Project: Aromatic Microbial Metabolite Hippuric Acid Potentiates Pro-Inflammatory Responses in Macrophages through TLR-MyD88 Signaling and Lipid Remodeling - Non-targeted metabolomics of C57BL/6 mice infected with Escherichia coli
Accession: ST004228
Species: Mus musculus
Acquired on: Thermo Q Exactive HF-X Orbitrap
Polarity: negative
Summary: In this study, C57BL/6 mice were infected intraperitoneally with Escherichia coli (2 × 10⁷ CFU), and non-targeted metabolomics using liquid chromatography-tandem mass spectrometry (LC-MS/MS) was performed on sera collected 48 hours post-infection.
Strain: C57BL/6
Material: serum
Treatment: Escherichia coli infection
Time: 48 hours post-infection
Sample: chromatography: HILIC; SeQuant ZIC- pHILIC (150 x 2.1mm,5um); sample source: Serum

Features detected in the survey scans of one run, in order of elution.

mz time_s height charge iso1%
121.0295 1066 1.7e6 - -
194.9061 1069 1.4e6 - -
84.0091 1070 3.1e6 - -
94.9929 1070 8.6e5 - -
191.0198 1071 2.4e6 - -
87.0451 1071 8.9e5 - -
196.9387 1076 2.9e6 - -
143.1078 1076 1.7e6 - -
234.9236 1077 1.9e6 - -
86.9747 1077 1.8e6 - -
194.9059 1077 1.6e6 - -
87.0451 1077 1.1e6 - -
89.0244 1077 5.9e5 - -
174.9526 1078 6.5e5 - -
96.9697 1079 9.9e5 - -
101.0608 1080 1.4e6 - -
94.9930 1080 9.0e5 - -
84.0091 1082 3.1e6 - -
157.1233 1082 2.0e6 - -
121.0295 1082 1.7e6 - -
234.9360 1082 1.4e6 - -
87.0451 1082 9.9e5 - -
73.0295 1083 6.8e5 - -
191.0198 1084 2.3e6 - -
86.9747 1085 2.0e6 - -
96.9697 1085 9.3e5 - -
94.9930 1086 9.3e5 - -
93.0346 1087 3.4e6 - -
234.9236 1087 1.9e6 - -
115.0764 1087 1.5e6 - -
234.9359 1087 1.4e6 - -
256.8716 1087 3.6e5 - -
191.0198 1088 2.4e6 - -
116.9285 1088 1.7e6 - -
176.9608 1088 8.2e5 - -
352.8595 1088 3.9e5 - -
174.9525 1091 5.7e5 - -
138.0197 1092 2.6e6 - -
248.8871 1092 2.2e5 - -
91.0221 1093 2.4e6 - -
174.9620 1093 4.3e5 - -
87.0451 1094 1.0e6 - -
100.9856 1094 5.6e5 - -
94.9930 1095 9.8e5 - -
174.9612 1095 5.2e5 - -
157.1234 1096 2.0e6 - -
234.9360 1096 1.4e6 - -
78.9591 1096 1.2e6 - -
196.8949 1098 3.1e5 - -
94.9930 1099 1.1e6 - -
74.9938 1099 2.4e5 - -
87.0451 1100 1.0e6 - -
121.0295 1101 1.6e6 - -
374.8668 1103 4.9e5 - -
396.8609 1103 2.9e5 - -
414.8591 1103 2.7e5 - -
87.0451 1104 8.6e5 - -
550.8310 1104 2.6e5 - -
138.0196 1105 2.7e6 - -
196.9387 1105 2.6e6 1 1
121.0294 1105 1.7e6 - -
234.9360 1105 1.4e6 - -
174.9631 1105 2.2e5 - -
219.1755 1107 3.7e6 - -
93.0345 1108 3.4e6 - -
86.9747 1108 1.9e6 - -
89.0244 1108 7.3e5 - -
200.9532 1108 2.4e5 - -
121.0294 1109 1.6e6 - -
174.9522 1110 6.0e5 - -
372.8908 1110 4.4e5 - -
196.9387 1111 2.4e6 - -
174.9530 1111 5.6e5 - -
116.9285 1112 1.7e6 - -
96.9697 1112 9.6e5 - -
272.9243 1112 4.8e5 - -
191.0198 1113 2.3e6 - -
526.8853 1113 1.7e6 - -
352.9251 1113 3.4e5 - -
219.1755 1115 3.6e6 - -
84.0091 1115 3.1e6 - -
196.9387 1115 2.3e6 - -
234.9360 1115 1.6e6 - -
272.8878 1115 4.3e5 - -
358.9068 1115 2.9e5 - -
93.0346 1116 3.6e6 - -
91.0221 1116 2.7e6 - -
116.9285 1116 1.8e6 - -
115.0764 1116 1.5e6 - -
87.0452 1116 1.0e6 - -
275.8821 1116 9.1e5 - -
171.1392 1116 8.3e5 - -
726.7937 1116 3.0e5 - -
234.9236 1117 1.9e6 - -
86.9747 1117 1.8e6 - -
121.0295 1117 1.7e6 - -
392.8773 1117 1.6e6 - -
101.0608 1117 1.3e6 - -
93.0346 1119 3.2e6 - -
84.0091 1120 2.8e6 - -
86.9747 1120 1.8e6 - -
276.8804 1120 2.6e5 - -
91.0221 1121 2.4e6 - -
157.1233 1121 2.0e6 - -
219.1755 1123 3.6e6 - -
87.0451 1123 9.5e5 - -
174.9522 1123 5.4e5 - -
234.9360 1124 1.5e6 - -
174.9524 1125 4.5e5 - -
143.1078 1127 1.6e6 - -
216.9254 1128 9.8e5 - -
191.0198 1129 2.3e6 - -
94.9930 1129 1.2e6 - -
174.9524 1129 6.3e5 - -
550.8434 1129 3.9e5 - -
572.8254 1129 2.9e5 - -
138.0197 1130 2.5e6 - -
234.9359 1130 1.5e6 - -
374.8789 1130 1.4e6 - -
78.9591 1130 1.2e6 - -
176.9608 1130 8.3e5 - -
219.1755 1132 3.5e6 - -
91.0221 1132 2.3e6 - -
86.9747 1132 1.9e6 - -
101.0608 1132 1.3e6 - -
214.9368 1132 9.2e5 - -
94.9903 1132 5.3e5 - -
351.9243 1132 3.5e5 - -
548.8548 1132 2.5e5 1 43
406.8406 1132 2.1e5 - -
94.9930 1133 1.2e6 - -
93.0346 1136 3.2e6 - -
91.0221 1136 2.3e6 - -
234.9236 1137 2.4e6 1 1
196.9387 1137 2.3e6 - -
252.9342 1137 8.9e5 - -
100.9856 1137 4.8e5 - -
330.9116 1137 3.5e5 1 8
96.9601 1137 2.9e5 - -
312.9011 1137 2.6e5 - -
294.8903 1137 2.2e5 - -
117.9287 1138 4.8e5 - -
172.9705 1140 2.1e5 - -
90.9714 1141 3.8e5 - -
90.9336 1142 2.1e5 - -
195.9059 1143 1.4e6 1 9
101.0608 1143 1.2e6 - -
117.9287 1144 8.7e5 - -
272.8835 1145 1.0e6 - -
93.0346 1147 3.0e6 - -
84.0091 1147 2.4e6 - -
265.1481 1147 7.5e5 - -
192.9115 1147 4.9e5 - -
163.1129 1148 7.3e5 - -
101.0608 1149 1.3e6 - -
258.9132 1149 2.6e5 - -
171.1392 1152 8.0e5 - -
218.9207 1152 3.0e5 - -
156.9462 1153 3.0e6 - -
170.9970 1153 5.1e5 - -
311.1689 1155 7.1e5 - -
297.1532 1155 2.2e5 1 18
101.0608 1156 1.3e6 - -
325.1845 1156 7.6e5 1 17
235.1216 1156 2.4e5 1 13
208.0980 1156 2.3e5 - -
172.9580 1157 1.8e6 - -
171.1391 1157 8.8e5 - -
219.1756 1159 3.6e6 - -
164.1162 1159 9.0e5 1 5
154.9474 1159 3.4e5 - -
232.9248 1159 2.8e5 - -
121.0295 1160 1.7e6 - -
205.1598 1160 4.1e5 1 16
162.9601 1160 3.3e5 - -
233.1912 1160 3.0e5 1 22
122.9675 1160 3.0e5 - -
188.9394 1160 2.5e5 - -
228.9320 1160 2.2e5 - -
248.9734 1160 2.1e5 - -
93.0346 1161 3.9e6 - -
272.8835 1161 1.2e6 - -
96.9698 1161 8.9e5 - -
138.0197 1163 3.1e6 - -
91.0221 1163 2.5e6 - -
100.9856 1163 6.0e5 - -
143.1077 1164 2.1e6 - -
164.1162 1166 1.3e6 1 5
157.1234 1167 2.2e6 - -
219.1755 1168 3.5e6 - -
138.0196 1168 3.1e6 - -
91.0221 1168 2.6e6 - -
115.0764 1168 1.8e6 - -
89.0244 1168 5.6e5 - -
76.9701 1169 4.6e5 - -
94.9929 1169 4.5e5 - -
86.9747 1169 2.8e5 - -
117.9286 1171 9.2e5 - -
273.8833 1174 3.2e5 - -
118.9268 1174 2.2e5 - -
